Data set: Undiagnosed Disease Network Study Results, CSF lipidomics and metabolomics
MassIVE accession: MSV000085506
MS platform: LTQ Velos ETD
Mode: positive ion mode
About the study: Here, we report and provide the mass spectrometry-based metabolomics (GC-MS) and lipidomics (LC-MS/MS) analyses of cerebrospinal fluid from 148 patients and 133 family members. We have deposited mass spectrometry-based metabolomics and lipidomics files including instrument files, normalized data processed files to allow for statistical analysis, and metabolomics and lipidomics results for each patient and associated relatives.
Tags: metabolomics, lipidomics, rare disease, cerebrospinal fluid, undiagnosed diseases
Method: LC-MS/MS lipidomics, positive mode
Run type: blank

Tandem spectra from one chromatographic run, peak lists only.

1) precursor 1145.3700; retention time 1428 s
1057.0265 100
1070.7844 48
1060.3352 38
1127.6691 33
1102.2587 30
983.0124 28
1047.4781 26
1027.4525 26
1087.7369 25
1085.3029 24
383.2678 21
1100.6577 20
899.1292 18
922.8095 17
1094.0594 17
502.1064 14
1086.9760 13
1004.7789 13
969.3884 13
1126.8350 12
635.3646 11
893.0522 11
674.3944 11
1059.5608 10
629.5926 10
987.7950 10
1042.4313 9
1040.0612 9

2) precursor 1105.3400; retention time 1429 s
237.0804 100
745.6574 40
574.3562 34
954.6555 32
294.1006 31
929.0381 31
238.0787 30
190.8401 30
583.1621 29
298.2358 29
192.1071 29
987.2498 28
939.1584 27
311.1146 27
164.9544 27
128.9725 26
841.1298 26
531.7302 26
132.1691 25
561.6652 25
321.7982 24
321.8111 22

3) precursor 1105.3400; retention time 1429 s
1056.3336 100
1055.0496 8

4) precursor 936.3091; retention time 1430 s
237.0868 100
311.1009 15
371.0971 10
355.0625 9
445.2153 8
607.2285 7
459.2374 6
385.1078 6
681.2113 6
207.0629 5
429.0761 5
533.1396 5

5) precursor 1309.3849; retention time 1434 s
1261.3859 100
1260.7788 49
429.1189 28
355.1110 22
503.0615 20
1259.8922 15
431.1062 15
1275.4528 12
429.9767 11
281.1126 9
505.1763 8
504.0199 8
341.0415 8
1245.3672 7
1274.7061 7
447.1449 7
1259.0621 6
356.0717 5
357.1670 4

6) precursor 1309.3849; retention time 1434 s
1260.2146 100
1259.4810 41
355.0896 32
429.1412 26
1274.2782 25
504.1174 20
430.1124 19
502.9587 19
356.0500 17
281.0322 14
1258.4722 13
371.0739 11
577.0606 9
341.1525 6
1260.8323 5
890.2788 5
1021.4432 5
325.0519 4
414.9963 4
1038.1066 4
1022.2203 4

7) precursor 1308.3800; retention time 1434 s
1259.3896 100
355.1312 55
503.0923 47
429.1086 47
1258.7235 43
1257.7134 28
1273.5151 19
281.0976 11
341.0114 7
1242.7817 7
371.2358 6
577.2372 5
445.1875 5
1220.2166 5
325.0682 4

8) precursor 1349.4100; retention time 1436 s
1261.1589 100
1301.5934 96
1164.1796 81
657.7018 76
1103.7128 62
1198.9781 59
1173.1638 45
1331.6439 43
740.8649 36
1050.3008 33
1286.0646 32
1289.0520 28
1163.2203 28
669.1201 11

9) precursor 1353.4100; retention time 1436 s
1189.5688 100
1262.1626 97
1266.1152 95
1335.3260 87
1263.2706 86
1344.4036 82
1317.9832 75
1191.0262 73
1337.1393 72
1192.1598 71
1327.4020 70
1292.6953 66
429.0420 57
1072.7172 55
1101.7202 48
857.7668 42
1241.8634 41
1294.8531 24
997.1029 15
355.1902 13

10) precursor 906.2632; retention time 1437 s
355.0714 100
341.0192 82
221.0853 71
359.0302 58
281.0524 50
149.0455 43
225.0439 37
299.0628 35
429.0905 31
285.0108 27
239.0961 22
415.0386 21
400.9864 19
267.0001 14
147.0662 12
207.0332 11
344.9776 7
475.0060 6
167.0560 5
295.1046 5
418.9972 5
326.9673 5

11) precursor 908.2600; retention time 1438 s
355.0712 100
221.0851 100
341.0190 86
281.0523 68
149.0454 68
359.0299 58
357.0688 57
356.0718 52
225.0437 49
343.0172 44
299.0628 40
342.0196 38
285.0107 33
361.0276 32
239.0960 27
429.0899 26
360.0304 26
282.0528 21
222.0855 21
431.0877 20
283.0496 19
223.0814 18
430.0908 18
147.0663 17
207.0331 17
415.0377 17
267.0001 16
300.0628 15

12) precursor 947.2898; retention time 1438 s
830.7509 100
911.0237 92
921.0176 90
797.5359 68
876.6033 56
886.9490 55
763.4995 40
820.4559 39
557.5255 37
789.6818 35
861.6728 35
923.0148 32
265.2175 31
814.2847 31
297.1313 30
833.5531 26
809.1207 26
439.0849 25
709.2876 24
569.4311 24
887.8077 24
845.0527 23
930.0191 20
942.2405 20
889.0853 19
534.3505 19
804.6439 19
915.7567 19

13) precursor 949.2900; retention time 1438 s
931.7683 100
930.8517 80
933.1092 57
577.2165 52
889.1976 47
923.7676 43
922.8559 42
891.3213 35
918.3365 31
917.6408 28
429.1649 26
573.3328 22
355.1091 19
845.9376 19
909.8246 16
880.6763 16
921.7314 14
623.3682 13
905.6904 12
859.9171 11
523.2488 11
443.0081 11
904.7614 10
578.1054 10
575.6452 6

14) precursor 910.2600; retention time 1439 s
357.0691 100
221.0850 99
149.0456 87
343.0171 86
355.0711 71
341.0191 54
361.0277 54
356.0722 52
342.0195 49
225.0442 48
281.0526 47
223.0818 45
359.0321 42
299.0626 38
283.0491 38
360.0309 35
222.0857 34
282.0528 33
358.0697 33
301.0601 32
285.0109 30
431.0879 26
239.0957 25
227.0402 25
402.9848 23
287.0079 22
344.0158 22
286.0125 20

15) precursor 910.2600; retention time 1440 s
431.0826 100
357.0632 53
432.0764 50
430.0745 49
429.0772 43
433.0262 33
355.0342 31
356.0883 24
893.1676 18
358.0967 18
343.0838 17
359.0837 13
340.9907 12
342.0151 11
283.0364 9
281.0448 8
505.1205 8
344.0090 6
267.0293 5
344.9791 5
268.9876 5
507.1789 5
282.0579 5
268.0823 4

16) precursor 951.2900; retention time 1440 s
862.9655 100
933.8881 55
847.0588 40
920.7592 35
476.0190 33
925.5845 29
729.9888 28
863.9601 25
327.9570 20
914.9695 20
809.5219 18
670.0928 17
430.1876 17
890.4709 16
917.6357 16
929.5294 14
622.6084 13
543.2817 10
609.0894 10
433.0552 9
905.8712 8
805.5834 7
551.4999 7
431.0493 7
296.2610 6

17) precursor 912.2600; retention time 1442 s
431.0862 100
433.0798 86
432.0999 81
357.0762 58
430.1273 40
358.0501 37
434.0651 33
359.0380 30
356.0489 25
429.0707 20
355.0693 20
342.9963 17
895.1927 17
435.0444 15
343.9864 13
360.0071 12
283.0558 11
345.0135 11
341.9859 10
894.3459 10
507.1414 8
360.9930 7
268.9707 6
281.0437 6
341.0108 6
282.0669 6
506.0812 6
285.0823 5

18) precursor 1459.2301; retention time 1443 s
1337.1304 100
1411.1099 53
1352.9376 40
1323.1086 35
1336.2592 23
1425.1257 23
1249.0873 22
1427.1476 14
1443.1759 13
1234.9948 11
1322.0510 10
1262.9866 10
1409.9801 6
1248.2821 5
1234.0914 5
1424.0870 5
1353.9019 4
1335.1514 4
1426.5050 4

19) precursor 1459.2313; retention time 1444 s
1336.0823 100
1410.0966 52
1322.0299 45
1351.9330 31
1248.1095 21
1335.1403 21
1233.9904 15
1426.2474 15
1424.2546 11
1409.2197 11
1442.0983 9
1321.0668 9
1262.1726 6
1425.4900 5
1159.9663 5
1247.1342 4

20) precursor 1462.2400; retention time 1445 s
1339.1946 100
1413.2078 63
1325.1613 41
1355.2109 28
1338.2732 26
1324.3149 21
1412.3373 19
1251.2373 19
1427.0858 18
1429.2314 16
1354.5022 15
1337.1969 13
1445.2166 9
1237.1385 9
1428.3798 8
1250.1390 8
1323.1312 6
1353.2186 5
1236.0739 5
1265.2761 4
1163.1630 4

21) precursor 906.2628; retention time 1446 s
355.0712 100
341.0190 77
221.0851 70
359.0302 52
281.0522 49
149.0455 41
299.0630 35
225.0437 33
429.0904 31
285.0109 25
239.0960 20
415.0388 16
400.9864 16
207.0327 14
266.9996 11
147.0658 10
344.9774 7
418.9942 6
326.9667 6
475.0075 5

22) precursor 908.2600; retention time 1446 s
221.0850 100
355.0711 96
341.0189 91
149.0455 71
359.0297 58
281.0525 54
357.0689 53
225.0436 44
356.0717 42
299.0626 39
343.0172 34
342.0193 31
285.0107 31
361.0280 27
360.0296 26
239.0961 25
222.0853 25
429.0908 24
431.0877 21
147.0663 21
283.0494 19
282.0529 18
267.0003 17
430.0883 14
402.9809 14
223.0806 13
287.0078 12
301.0591 12

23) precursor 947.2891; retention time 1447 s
911.9164 100
928.8514 56
916.3560 49
631.5413 48
924.3257 47
929.7263 47
921.0469 47
359.2333 45
910.9290 44
930.6758 42
371.3162 42
701.7729 37
886.7332 36
923.5074 29
804.1552 28
603.4307 28
925.7079 27
889.6971 23
933.5502 22
705.7294 20
797.8203 18
277.2313 13
573.4299 12
675.2567 12
922.7677 11
917.7594 11
945.6508 10
758.6462 9

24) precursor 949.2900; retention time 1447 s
930.1526 100
864.7175 94
932.8173 83
941.5460 79
475.5516 73
888.6793 71
907.0791 68
931.7607 66
799.0189 63
937.6470 61
935.1572 47
756.4805 30
803.5448 26
913.0593 17

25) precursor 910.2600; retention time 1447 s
357.0689 100
221.0853 97
343.0173 82
149.0455 73
355.0706 73
341.0197 58
356.0712 57
359.0316 51
361.0283 46
223.0815 45
342.0195 45
225.0441 45
281.0526 44
222.0858 39
283.0501 36
358.0692 32
360.0318 31
431.0894 30
301.0600 29
282.0521 28
285.0100 28
151.0426 27
344.0192 25
402.9825 25
227.0407 24
239.0961 24
147.0667 23
299.0631 22

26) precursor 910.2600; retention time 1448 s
431.0869 100
430.0833 47
432.0641 45
357.1807 44
433.0708 40
429.1075 35
355.0944 25
356.1707 21
343.0674 18
893.2845 17
359.0125 14
358.0617 13
341.0930 13
342.1267 10
283.0941 9
892.6098 8
281.1173 7
506.0740 5
344.0623 5
282.0352 4
505.1702 4

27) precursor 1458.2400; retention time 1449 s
1335.0433 100
1409.0140 63
1320.9366 48
1350.9329 41
1425.0709 19
1247.0228 19
1441.2269 14
1423.0376 14
1233.0201 12
1261.1238 9
1159.0133 5
1424.1780 4

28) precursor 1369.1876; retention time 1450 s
1337.2683 100
1336.6168 25
1353.1533 22
1249.2583 13

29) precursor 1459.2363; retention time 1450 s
1337.8766 100
1412.1179 51
1324.0223 42
1354.0223 31
1426.1538 19
1411.4254 17
1250.0597 17
1444.1915 16
1428.1237 16
1323.0887 13
1353.2388 11
1236.0636 11
1249.1486 8
1264.1097 7
1336.3997 7
1424.9497 6
1427.3394 6
1235.0183 5
1443.3438 5
1322.0751 4

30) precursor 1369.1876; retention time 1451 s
1336.1537 100
1352.0876 20
1248.1730 11

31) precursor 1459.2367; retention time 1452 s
1337.1809 100
1411.1362 74
1323.2119 46
1353.0389 45
1336.4495 32
1427.1384 22
1249.0731 21
1425.2048 20
1322.5076 18
1443.2614 16
1235.0518 16
1335.1924 8
1352.0387 8
1262.9767 7
1424.3885 6
1426.0541 6
1161.0665 6
1442.4884 5
1321.5509 5
1410.1838 5
1234.1224 4

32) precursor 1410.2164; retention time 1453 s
1323.1602 100
1249.1346 31
1318.8785 30
1395.0924 26
1235.2418 19
1301.5327 14
1391.6799 13
1248.4979 12
1314.2965 10
1330.5265 10
1041.1960 10
1351.2701 9
1321.3409 9
967.2834 9
1209.1727 8
1261.8673 8
1161.1318 7
1234.1957 7
1307.1975 7
1393.0991 7
1394.3298 6
1115.0994 6
1326.6990 6
900.7114 6
1101.1874 5
1245.2791 4
1275.0308 4

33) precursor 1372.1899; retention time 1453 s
1339.1458 100
1338.4102 21
1251.0989 14
1355.1433 13

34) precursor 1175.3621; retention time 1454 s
237.0803 100
238.0812 20
223.0652 12
239.0744 8
720.6561 8
436.7523 7
820.4276 7
520.5154 7
96.0051 7
461.0641 7
985.8399 7
1063.7424 6
112.8514 6
605.9615 6
808.2448 6
402.7494 6
347.1636 6
414.4965 6
605.9118 6
436.7097 6
314.8020 6
103.1336 6
98.9080 5
360.0612 5
127.0232 5

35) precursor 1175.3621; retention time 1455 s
237.0803 100
238.0811 18
223.0639 12
207.0674 5
311.0975 5
1071.3962 5
1065.7155 4
118.9162 4
982.2744 4
948.7154 4
503.1169 4

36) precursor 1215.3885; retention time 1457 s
1197.9202 100
1186.4650 76
1040.1160 72
919.4899 66
1134.8743 62
704.1841 50
965.9996 45
854.6948 43
1089.2130 40
1066.6995 34
1130.8254 27
1126.2914 26
1131.5273 25
1074.3112 25
1182.2330 24
1198.9259 22
770.2853 22
1156.4973 21
1164.1982 16

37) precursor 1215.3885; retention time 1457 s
1127.4215 100
1197.2008 41
1198.0026 41
565.7128 35
1039.1967 34
1157.8956 32
720.0270 28
1053.2828 26
1176.7823 26
919.2144 24
1171.1321 24
1151.9325 19
1177.8860 19
771.5829 17
1178.9543 16
891.1625 13
1065.5568 13
1055.6917 13
969.7843 13
1172.7145 12
469.4683 10
1130.4851 7

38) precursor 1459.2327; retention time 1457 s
1336.1840 100
1410.1997 50
1322.2183 47
1424.2821 41
1352.1479 35
1248.2141 21
1335.0380 19
1423.5116 19
1234.1393 18
1426.2346 18
1409.4683 15
1321.2460 15
1442.3165 12
1351.1782 10
1425.3361 9
1247.3021 8
1160.1515 6
1233.2605 6
1441.4077 5

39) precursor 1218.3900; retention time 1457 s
1130.1646 100
1160.2198 32
1177.9277 26
1129.3040 22
996.6334 21
1056.0972 19
1133.2157 19
1154.9504 17
1192.4990 16
1179.0527 13
1182.0520 11
356.2797 11
1195.4263 7
1131.1202 6
1113.9609 5
1199.7035 4

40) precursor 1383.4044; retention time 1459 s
1335.4235 100
355.0741 82
1334.6965 82
429.1996 60
1333.7021 53
430.1536 43
1349.0471 37
504.1937 26
503.1418 24
431.0925 22
1349.6658 21
356.2080 19
357.1372 15
1332.0077 13
1318.3879 13
874.8949 10
505.0885 10
577.1912 10
359.1653 10
1319.2303 10
325.0750 10
445.1949 9
1097.2139 7
576.1031 7
724.7586 5
1021.8036 4
964.1302 4
1094.6283 4

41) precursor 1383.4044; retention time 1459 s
1334.3444 100
355.0522 31
429.1315 27
503.2255 19
430.2028 16
356.0923 16
504.1815 14
1333.6302 13
1348.3951 13
1332.7002 12
445.2343 9
341.1606 8
1318.4144 7
371.1637 7
578.0598 6
1316.7853 6
1112.2191 6
576.9829 5
1347.3845 5
1096.3381 5
281.1158 4
1126.7634 4

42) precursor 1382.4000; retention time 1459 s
1333.4120 100
429.0889 79
355.0438 54
1332.6891 48
503.1125 38
1331.8417 22
1347.4290 17
341.0518 16
577.1891 13
371.1360 10
445.2180 9
1094.8186 7
1317.1846 7
281.0959 6
1346.4440 5
359.1674 5

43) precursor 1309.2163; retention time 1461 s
1277.0883 100
1189.0242 24
1293.2014 21

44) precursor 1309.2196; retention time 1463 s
1276.0586 100
1292.0765 32
1188.0859 22
1187.2704 6

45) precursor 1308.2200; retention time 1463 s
1275.1669 100
1291.1366 37
1187.2062 26
1186.5254 4
1113.2255 4
1099.0867 4

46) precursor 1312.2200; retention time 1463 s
1279.2139 100
1295.1638 47
1191.2185 23
1278.3484 16
1190.4197 6
1103.2053 5
1117.2419 4

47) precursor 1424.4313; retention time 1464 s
1336.5204 100
1337.2788 68
1334.6310 58
1247.2231 54
1284.0702 36
1248.5953 36
1262.9432 35
1408.2686 27
1174.6938 25
1335.2335 21
1105.9954 20
1363.9801 19
1340.1097 18
1249.2803 17
1158.5673 17
342.2044 16
1407.2230 15
1382.3293 11
906.0107 10
1175.3682 9

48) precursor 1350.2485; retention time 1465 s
1333.5715 100
842.8972 92
535.3484 81
685.4230 72
1297.6797 53
1296.4471 51
1293.7534 51
1129.4390 51
1189.4668 50
1116.3735 47
819.1584 41
980.4269 40
1265.9844 38
1262.3833 37
1040.2200 35
461.1762 28
312.0416 27
1275.3635 23
431.5266 23
359.0197 13
577.3448 10

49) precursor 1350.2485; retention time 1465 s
1219.3950 100
1333.2260 76
1262.3368 75
1332.1719 67
1076.8059 64
1301.9615 63
503.0849 63
683.3708 59
1054.3861 51
1317.1371 37
1128.1776 32
1127.1639 32
1246.0449 29
1204.3954 28
655.5063 22
1126.2686 22
1340.7828 18
1306.0293 13
1314.0127 13
1053.6866 10

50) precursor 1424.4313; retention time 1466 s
1262.0909 100
1336.3389 97
1248.1484 76
1335.5645 73
1366.8956 67
1173.8666 66
1377.2224 55
1399.7386 53
1100.1095 47
1104.2865 38
1407.6165 35
1360.6232 29
1380.1024 28
1159.9636 28
429.2940 25
1183.0710 25
1236.9517 21
1188.6099 21
1033.5519 20
1313.3146 19
1356.2982 18
1361.9749 16
1202.4076 12
562.9381 12
1339.4196 7
1372.1561 6

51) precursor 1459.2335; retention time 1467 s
1337.1389 100
1353.1318 46
1323.0828 34
1425.2725 31
1411.2885 29
1336.2129 26
1443.0424 26
1424.6382 19
1410.5688 18
1249.1906 17
1352.2325 16
1427.2289 13
1235.0414 10
1322.0853 10
1263.1022 8
1426.5588 7
1248.1431 5
1234.0255 4
